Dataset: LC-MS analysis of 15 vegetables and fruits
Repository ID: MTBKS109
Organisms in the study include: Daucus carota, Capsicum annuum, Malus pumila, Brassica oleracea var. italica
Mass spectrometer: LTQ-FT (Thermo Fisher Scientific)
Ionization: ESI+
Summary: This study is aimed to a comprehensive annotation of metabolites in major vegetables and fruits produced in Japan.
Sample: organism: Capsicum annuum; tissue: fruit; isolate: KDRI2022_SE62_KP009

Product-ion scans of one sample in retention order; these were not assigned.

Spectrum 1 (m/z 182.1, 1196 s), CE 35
strong (>30%): 164.9
medium (5-30%): 135.9

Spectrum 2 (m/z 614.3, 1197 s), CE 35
strong (>30%): 422.0 433.3 455.2 457.1 483.5 515.7 549.6 596.3
medium (5-30%): 245.9 485.1

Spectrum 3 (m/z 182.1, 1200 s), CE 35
strong (>30%): 165.0
medium (5-30%): 136.0

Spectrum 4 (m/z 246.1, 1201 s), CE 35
strong (>30%): 146.9 229.0
medium (5-30%): 129.9 211.0 228.0
weak (<5%): 71.9 155.9

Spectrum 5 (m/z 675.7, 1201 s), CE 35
strong (>30%): 367.8 418.7 424.1 525.2 614.6 640.3 657.4
medium (5-30%): 484.2 541.3 585.1

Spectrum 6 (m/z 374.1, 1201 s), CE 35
strong (>30%): 181.9
medium (5-30%): 136.0 165.0 356.2 357.5
weak (<5%): 119.1 147.0 329.2 337.9 341.6

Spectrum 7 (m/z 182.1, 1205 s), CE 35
strong (>30%): 164.9
medium (5-30%): 135.9

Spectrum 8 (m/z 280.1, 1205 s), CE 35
strong (>30%): 262.1
weak (<5%): 265.1

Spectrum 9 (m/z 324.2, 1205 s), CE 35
strong (>30%): 268.1
medium (5-30%): 112.0
weak (<5%): 212.1

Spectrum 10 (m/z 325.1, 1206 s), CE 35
strong (>30%): 268.1
medium (5-30%): 269.1 289.0
weak (<5%): 212.0 271.0

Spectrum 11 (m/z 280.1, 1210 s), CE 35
strong (>30%): 262.1

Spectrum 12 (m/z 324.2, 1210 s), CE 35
strong (>30%): 268.1
weak (<5%): 111.8 212.0

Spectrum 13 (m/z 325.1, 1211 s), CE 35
strong (>30%): 268.1
medium (5-30%): 269.2 288.9
weak (<5%): 212.0 270.9

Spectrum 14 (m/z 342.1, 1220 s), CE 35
strong (>30%): 149.9
medium (5-30%): 132.9 224.9 323.4 324.2 325.2 332.8 333.6
weak (<5%): 103.7 307.0

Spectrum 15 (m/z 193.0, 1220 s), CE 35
strong (>30%): 174.8
medium (5-30%): 146.9

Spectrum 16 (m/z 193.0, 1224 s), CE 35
strong (>30%): 174.8
medium (5-30%): 146.9

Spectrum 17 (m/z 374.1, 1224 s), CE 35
strong (>30%): 182.0
medium (5-30%): 164.9 356.2 357.3
weak (<5%): 135.9 147.0 175.0

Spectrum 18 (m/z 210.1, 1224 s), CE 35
strong (>30%): 192.8
medium (5-30%): 174.9

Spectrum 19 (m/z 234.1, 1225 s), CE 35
strong (>30%): 216.1
medium (5-30%): 85.8 87.0 188.0 206.0 215.1 224.9 225.7 227.9
weak (<5%): 186.1

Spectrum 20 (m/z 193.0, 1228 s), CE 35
strong (>30%): 174.9
medium (5-30%): 147.0

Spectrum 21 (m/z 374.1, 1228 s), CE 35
strong (>30%): 182.0
medium (5-30%): 165.0 356.1
weak (<5%): 136.0 146.9

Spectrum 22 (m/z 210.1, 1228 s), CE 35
strong (>30%): 192.8
medium (5-30%): 174.8

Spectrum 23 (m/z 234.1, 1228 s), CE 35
strong (>30%): 216.0
medium (5-30%): 85.9 87.0 188.0 206.0 215.0 217.1 224.8 225.6 228.7

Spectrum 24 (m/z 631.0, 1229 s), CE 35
strong (>30%): 439.0
medium (5-30%): 421.0

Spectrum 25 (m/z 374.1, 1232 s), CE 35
strong (>30%): 181.9
medium (5-30%): 165.0
weak (<5%): 136.0 147.0 356.2

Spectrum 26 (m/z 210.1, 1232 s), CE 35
strong (>30%): 192.8
medium (5-30%): 175.0

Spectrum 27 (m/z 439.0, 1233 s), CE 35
strong (>30%): 420.9
medium (5-30%): 333.0 394.0 395.0 403.0
weak (<5%): 305.0 314.9 377.0

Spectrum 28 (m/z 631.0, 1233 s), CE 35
strong (>30%): 439.0
medium (5-30%): 420.9

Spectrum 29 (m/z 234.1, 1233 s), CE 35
strong (>30%): 216.0
medium (5-30%): 86.0 188.1 190.1 206.0 217.1 225.1
weak (<5%): 87.0 197.9 225.8

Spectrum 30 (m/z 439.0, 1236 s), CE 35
strong (>30%): 420.9
medium (5-30%): 332.9 394.0 395.0 402.9
weak (<5%): 305.0 315.0 376.9

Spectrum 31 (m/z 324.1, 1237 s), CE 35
strong (>30%): 268.2
medium (5-30%): 132.0
weak (<5%): 212.1

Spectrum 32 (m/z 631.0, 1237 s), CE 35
strong (>30%): 439.0
medium (5-30%): 420.9
weak (<5%): 306.8 319.2 534.5 552.6 612.7 619.5

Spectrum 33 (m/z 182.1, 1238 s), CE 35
strong (>30%): 164.9
medium (5-30%): 136.0

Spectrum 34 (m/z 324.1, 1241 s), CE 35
strong (>30%): 268.1
medium (5-30%): 131.9
weak (<5%): 212.1

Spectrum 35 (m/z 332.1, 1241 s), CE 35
strong (>30%): 314.2
medium (5-30%): 152.0 170.1
weak (<5%): 107.9

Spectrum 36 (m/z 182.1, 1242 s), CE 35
strong (>30%): 164.9
medium (5-30%): 135.9

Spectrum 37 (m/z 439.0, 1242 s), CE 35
strong (>30%): 420.9
medium (5-30%): 333.0 376.9 394.0 395.0 403.1
weak (<5%): 304.9

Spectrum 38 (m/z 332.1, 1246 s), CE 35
strong (>30%): 314.1
medium (5-30%): 152.0 170.0
weak (<5%): 107.9

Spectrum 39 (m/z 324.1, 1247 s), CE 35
strong (>30%): 268.1
medium (5-30%): 131.9
weak (<5%): 212.1

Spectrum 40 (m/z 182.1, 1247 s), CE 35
strong (>30%): 164.9
medium (5-30%): 135.9

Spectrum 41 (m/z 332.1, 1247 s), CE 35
strong (>30%): 315.2
medium (5-30%): 171.1 314.3
weak (<5%): 152.0 152.9 170.0

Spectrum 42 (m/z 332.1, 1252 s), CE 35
strong (>30%): 314.1
medium (5-30%): 152.0 170.1
weak (<5%): 107.9

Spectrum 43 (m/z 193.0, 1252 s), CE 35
strong (>30%): 174.8
medium (5-30%): 146.9 157.0
weak (<5%): 164.7

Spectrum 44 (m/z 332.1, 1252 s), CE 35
strong (>30%): 315.1
weak (<5%): 152.0 152.9 170.0 171.0 314.2

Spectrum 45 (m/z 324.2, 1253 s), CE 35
strong (>30%): 268.1
medium (5-30%): 131.9
weak (<5%): 212.1

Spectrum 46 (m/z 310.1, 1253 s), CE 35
strong (>30%): 292.0
medium (5-30%): 128.9
weak (<5%): 188.1 293.2

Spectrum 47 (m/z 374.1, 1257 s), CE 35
strong (>30%): 182.0
medium (5-30%): 115.8 165.0 356.0
weak (<5%): 132.1 135.9 211.1 259.1 277.5 328.1

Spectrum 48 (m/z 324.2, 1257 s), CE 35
strong (>30%): 268.1
medium (5-30%): 131.9
weak (<5%): 212.1

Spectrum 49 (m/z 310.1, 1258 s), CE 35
strong (>30%): 292.0
medium (5-30%): 129.0 293.1
weak (<5%): 170.0 188.0

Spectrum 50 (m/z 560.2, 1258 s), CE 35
strong (>30%): 360.1 392.9 413.3 428.9 429.5 473.4 542.2
medium (5-30%): 249.0 385.3 525.4

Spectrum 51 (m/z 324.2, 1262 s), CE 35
strong (>30%): 268.1
medium (5-30%): 131.9
weak (<5%): 212.1

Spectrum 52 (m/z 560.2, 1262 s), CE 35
strong (>30%): 212.9 360.3 413.2 429.1 541.2 542.2
medium (5-30%): 231.3 314.6 379.0 393.2

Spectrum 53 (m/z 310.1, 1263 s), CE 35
strong (>30%): 292.0
medium (5-30%): 129.0 293.1
weak (<5%): 187.9

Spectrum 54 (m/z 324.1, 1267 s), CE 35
strong (>30%): 268.2
medium (5-30%): 131.9
weak (<5%): 212.1

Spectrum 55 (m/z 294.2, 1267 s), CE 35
strong (>30%): 276.1
weak (<5%): 249.0

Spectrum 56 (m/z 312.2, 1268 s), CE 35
strong (>30%): 131.9 294.0
medium (5-30%): 135.9 137.0 277.1 295.1
weak (<5%): 147.9 181.0 266.0 270.8

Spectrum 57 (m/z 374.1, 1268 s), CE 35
strong (>30%): 182.0 356.2
medium (5-30%): 116.0 119.0 165.0 242.1 259.1 357.3
weak (<5%): 146.9 335.2

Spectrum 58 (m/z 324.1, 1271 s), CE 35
strong (>30%): 268.1
medium (5-30%): 132.0
weak (<5%): 212.1

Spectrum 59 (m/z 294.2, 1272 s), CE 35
strong (>30%): 276.1
weak (<5%): 249.1

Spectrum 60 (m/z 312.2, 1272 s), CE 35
strong (>30%): 131.9 294.0
medium (5-30%): 136.0 137.0 148.0 276.1 277.1 295.1 303.2
weak (<5%): 181.0

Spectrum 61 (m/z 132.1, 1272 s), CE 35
strong (>30%): 85.8

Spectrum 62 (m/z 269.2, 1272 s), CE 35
strong (>30%): 251.1
medium (5-30%): 109.9 156.0 223.1
weak (<5%): 137.8

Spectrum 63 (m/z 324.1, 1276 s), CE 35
strong (>30%): 268.1
medium (5-30%): 132.0
weak (<5%): 212.1

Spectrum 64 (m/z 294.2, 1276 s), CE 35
strong (>30%): 276.1
weak (<5%): 248.1

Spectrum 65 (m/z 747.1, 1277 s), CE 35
strong (>30%): 307.0 428.4 452.1 554.3 555.0 566.7 624.3 649.2 700.9 728.3

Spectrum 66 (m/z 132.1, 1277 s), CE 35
strong (>30%): 85.8

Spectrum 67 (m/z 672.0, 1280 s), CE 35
strong (>30%): 472.2 491.9 513.3 567.2
medium (5-30%): 463.9 480.0 495.8 573.4 628.4 653.5

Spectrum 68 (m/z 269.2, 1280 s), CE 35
strong (>30%): 251.1
medium (5-30%): 109.9 155.9 223.2
weak (<5%): 137.9

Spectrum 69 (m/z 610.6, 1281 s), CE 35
strong (>30%): 382.1 418.9 429.2 448.0 479.1 532.9 592.1 593.9 594.6 601.1

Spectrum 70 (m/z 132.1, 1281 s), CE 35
strong (>30%): 85.9

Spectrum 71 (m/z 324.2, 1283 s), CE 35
strong (>30%): 268.1
medium (5-30%): 131.9
weak (<5%): 212.1

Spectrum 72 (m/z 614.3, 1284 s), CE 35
strong (>30%): 260.0 305.6 356.3 409.3 485.1 516.3 563.2 572.4 595.7 596.6

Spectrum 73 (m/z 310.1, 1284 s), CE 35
strong (>30%): 292.0
weak (<5%): 188.0

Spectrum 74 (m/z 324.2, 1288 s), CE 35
strong (>30%): 268.1
medium (5-30%): 132.0
weak (<5%): 212.1

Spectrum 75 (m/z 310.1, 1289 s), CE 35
strong (>30%): 292.0

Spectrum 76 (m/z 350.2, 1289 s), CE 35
strong (>30%): 201.0 218.9
medium (5-30%): 132.0 188.0 332.0
weak (<5%): 106.0 209.0 305.1 332.8

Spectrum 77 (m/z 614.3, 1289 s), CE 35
strong (>30%): 355.1 356.1 484.1 485.2 596.3
medium (5-30%): 365.0 422.1 459.8 467.3 568.8

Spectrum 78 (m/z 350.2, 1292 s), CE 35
strong (>30%): 201.0 219.0
medium (5-30%): 105.9 132.1 332.1
weak (<5%): 188.1 272.0 304.3 305.3 319.7

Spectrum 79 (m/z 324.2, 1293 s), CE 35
strong (>30%): 268.1
medium (5-30%): 132.0
weak (<5%): 212.1

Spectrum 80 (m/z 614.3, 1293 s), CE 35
strong (>30%): 355.2 356.0 484.3 485.2
medium (5-30%): 415.7 433.9 483.0 539.4 596.1
weak (<5%): 410.1

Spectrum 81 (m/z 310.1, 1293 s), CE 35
strong (>30%): 292.0

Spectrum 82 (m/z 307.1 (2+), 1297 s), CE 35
strong (>30%): 130.0 242.6 269.6 275.6 298.6 355.1 484.1
medium (5-30%): 299.2 409.2 538.2

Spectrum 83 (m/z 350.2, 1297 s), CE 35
strong (>30%): 200.9 218.9
medium (5-30%): 105.9 305.1 332.1 341.1
weak (<5%): 132.0 188.1 317.9 322.4

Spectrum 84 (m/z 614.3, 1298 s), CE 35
strong (>30%): 355.1 356.1 484.0 485.2
medium (5-30%): 539.2 596.1
weak (<5%): 416.4 482.8 554.4

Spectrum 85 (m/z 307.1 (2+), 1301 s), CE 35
strong (>30%): 129.9 269.6 275.6 298.5 355.1 484.1
medium (5-30%): 242.5 299.2 409.2 538.2

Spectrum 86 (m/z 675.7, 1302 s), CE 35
strong (>30%): 471.3 483.0 513.9 543.4 577.6 579.5 585.3 640.6 654.8 657.3

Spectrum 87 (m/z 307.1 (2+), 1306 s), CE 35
strong (>30%): 130.0 269.6 275.6 298.6 355.1 484.1
medium (5-30%): 242.5 381.1 409.1 538.1

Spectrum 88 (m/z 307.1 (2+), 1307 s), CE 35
strong (>30%): 129.9 242.7 269.7 275.6 298.5 355.1 484.1
medium (5-30%): 179.0 299.3 485.2

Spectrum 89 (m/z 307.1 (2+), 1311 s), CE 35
strong (>30%): 129.9 242.7 269.7 275.6 298.5 355.1 484.1
medium (5-30%): 299.2 485.1 538.2

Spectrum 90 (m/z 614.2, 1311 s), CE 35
strong (>30%): 355.1 356.2 484.2 485.2 596.1
weak (<5%): 409.0 410.1 467.5 539.2

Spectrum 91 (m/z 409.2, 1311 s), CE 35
strong (>30%): 373.2 391.1
medium (5-30%): 231.1 325.2 400.4
weak (<5%): 247.0 319.1 349.0 355.2 363.0

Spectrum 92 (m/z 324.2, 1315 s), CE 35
strong (>30%): 268.1
weak (<5%): 132.0 212.0

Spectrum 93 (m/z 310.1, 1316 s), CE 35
strong (>30%): 292.0
medium (5-30%): 293.0
weak (<5%): 274.2

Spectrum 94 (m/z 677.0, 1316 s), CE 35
strong (>30%): 394.5 413.3 479.1 496.9 527.4 529.9 547.5 640.3 658.8
medium (5-30%): 536.4

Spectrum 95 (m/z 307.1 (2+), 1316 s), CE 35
strong (>30%): 130.0 269.7 275.6 298.6 355.1 484.1
medium (5-30%): 179.1 242.6 356.1 409.2

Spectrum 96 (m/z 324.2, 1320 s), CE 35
strong (>30%): 268.1
weak (<5%): 131.9 212.0

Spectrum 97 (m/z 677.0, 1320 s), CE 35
strong (>30%): 300.3 329.3 372.1 378.7 485.2 501.0 627.7 638.5 658.5
medium (5-30%): 442.7

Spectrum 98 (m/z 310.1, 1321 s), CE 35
strong (>30%): 292.0
medium (5-30%): 293.0
weak (<5%): 274.0

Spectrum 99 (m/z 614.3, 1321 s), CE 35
strong (>30%): 355.1 356.1 484.2 485.2 596.3
medium (5-30%): 410.2 466.7 539.2
weak (<5%): 467.3 597.5

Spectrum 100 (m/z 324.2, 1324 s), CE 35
strong (>30%): 268.1
weak (<5%): 131.9 212.1

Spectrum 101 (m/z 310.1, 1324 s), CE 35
strong (>30%): 292.0
medium (5-30%): 293.1
weak (<5%): 274.0

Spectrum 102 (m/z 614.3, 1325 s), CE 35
strong (>30%): 356.1 484.0 485.2
medium (5-30%): 355.1 434.2 467.3 539.1 551.7 596.2
weak (<5%): 306.3

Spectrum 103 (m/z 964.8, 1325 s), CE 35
strong (>30%): 561.2 843.6

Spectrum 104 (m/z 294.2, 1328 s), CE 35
strong (>30%): 276.1
weak (<5%): 249.1 258.0

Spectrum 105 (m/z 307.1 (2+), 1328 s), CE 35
strong (>30%): 129.9 269.5 275.6 298.5 355.1 484.1
medium (5-30%): 242.6 356.1 409.2 538.2

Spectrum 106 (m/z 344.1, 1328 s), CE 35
strong (>30%): 269.1 326.1
weak (<5%): 225.1 280.1 298.1 327.2

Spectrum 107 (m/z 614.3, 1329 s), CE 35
strong (>30%): 355.1 356.2 484.2 485.1 596.3
medium (5-30%): 287.2 371.3 409.2 467.1
weak (<5%): 397.0

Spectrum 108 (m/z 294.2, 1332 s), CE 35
strong (>30%): 276.1
weak (<5%): 248.1 249.1 258.1

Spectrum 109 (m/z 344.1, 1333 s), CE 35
strong (>30%): 269.0 326.1
weak (<5%): 225.1 298.2 327.2

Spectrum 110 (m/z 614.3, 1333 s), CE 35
strong (>30%): 356.1 485.3 596.1
medium (5-30%): 355.2 410.2 467.1 469.8 484.1 516.0 517.9

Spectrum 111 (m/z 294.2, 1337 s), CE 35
strong (>30%): 276.1
medium (5-30%): 258.0
weak (<5%): 249.1

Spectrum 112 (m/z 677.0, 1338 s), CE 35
strong (>30%): 445.2 469.0 485.0 584.8 630.0 658.7
medium (5-30%): 514.3 532.5 587.7 613.0

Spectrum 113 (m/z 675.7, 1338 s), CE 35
strong (>30%): 445.2 483.2 629.3 640.3 641.4 658.2
medium (5-30%): 265.0 294.1 556.5 657.5

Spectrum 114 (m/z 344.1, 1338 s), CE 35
strong (>30%): 269.0 326.1
weak (<5%): 225.1 280.1 287.1 298.2 327.2

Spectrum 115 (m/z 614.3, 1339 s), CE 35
strong (>30%): 355.2 356.1 484.6 485.3
medium (5-30%): 306.5 361.6 371.5 410.1 473.0 596.2

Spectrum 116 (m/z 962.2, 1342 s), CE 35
strong (>30%): 698.7 926.2
medium (5-30%): 684.1

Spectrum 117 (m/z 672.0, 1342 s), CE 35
strong (>30%): 480.1 567.2 653.4
medium (5-30%): 340.0 441.4 447.1 491.9 556.2 583.2 654.2

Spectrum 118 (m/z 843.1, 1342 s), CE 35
strong (>30%): 333.0 650.9 710.5 711.3 797.8 824.5
